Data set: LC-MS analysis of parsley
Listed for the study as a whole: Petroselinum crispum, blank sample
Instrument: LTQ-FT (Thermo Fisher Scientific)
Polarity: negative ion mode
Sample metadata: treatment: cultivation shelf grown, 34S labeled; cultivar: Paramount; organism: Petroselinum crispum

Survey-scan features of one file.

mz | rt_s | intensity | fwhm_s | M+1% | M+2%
826.504 | 661 | 2.1e4 | 17 | - | -
390.794 | 661 | 1.8e4 | 19 | - | -
620.626 | 661 | 1.8e4 | 22 | - | -
910.466 | 661 | 1.8e4 | 11 | - | -
886.542 | 661 | 1.8e4 | 13 | - | -
960.483 | 661 | 1.8e4 | 20 | - | -
1052.469 | 661 | 1.7e4 | 9 | - | -
528.713 | 661 | 1.5e4 | 22 | - | -
936.556 | 661 | 1.5e4 | 6 | - | -
944.508 | 661 | 1.3e4 | 22 | - | -
976.458 | 661 | 1.3e4 | 32 | - | -
472.757 | 663 | 7.7e4 | 9 | - | -
388.796 | 663 | 6.2e4 | 12 | - | -
624.706 | 663 | 5.5e4 | 12 | - | -
558.716 | 663 | 4.7e4 | 9 | - | -
792.628 | 663 | 4.7e4 | 12 | - | -
540.744 | 663 | 4.6e4 | 9 | - | -
732.592 | 663 | 4.1e4 | 10 | - | -
608.733 | 663 | 4.1e4 | 8 | - | -
884.542 | 663 | 4.0e4 | 8 | - | -
642.677 | 663 | 4.0e4 | 9 | - | -
350.840 | 663 | 3.9e4 | 28 | - | -
456.783 | 663 | 3.6e4 | 9 | - | -
816.555 | 663 | 3.3e4 | 8 | - | -
524.771 | 663 | 3.0e4 | 9 | - | -
372.822 | 663 | 2.8e4 | 10 | - | -
700.645 | 663 | 2.8e4 | 26 | - | -
304.834 | 663 | 2.8e4 | 30 | - | -
784.608 | 663 | 2.8e4 | 12 | - | -
440.809 | 663 | 2.7e4 | 8 | - | -
474.756 | 663 | 2.6e4 | 8 | - | -
800.580 | 663 | 2.6e4 | 8 | - | -
900.516 | 663 | 2.5e4 | 8 | - | -
968.504 | 663 | 2.4e4 | 8 | - | -
952.529 | 663 | 2.3e4 | 6 | - | -
778.652 | 663 | 2.2e4 | 10 | - | -
542.743 | 663 | 2.0e4 | 8 | - | -
356.848 | 663 | 1.8e4 | 13 | - | -
844.644 | 663 | 1.8e4 | 8 | - | -
718.617 | 663 | 1.7e4 | 10 | - | -
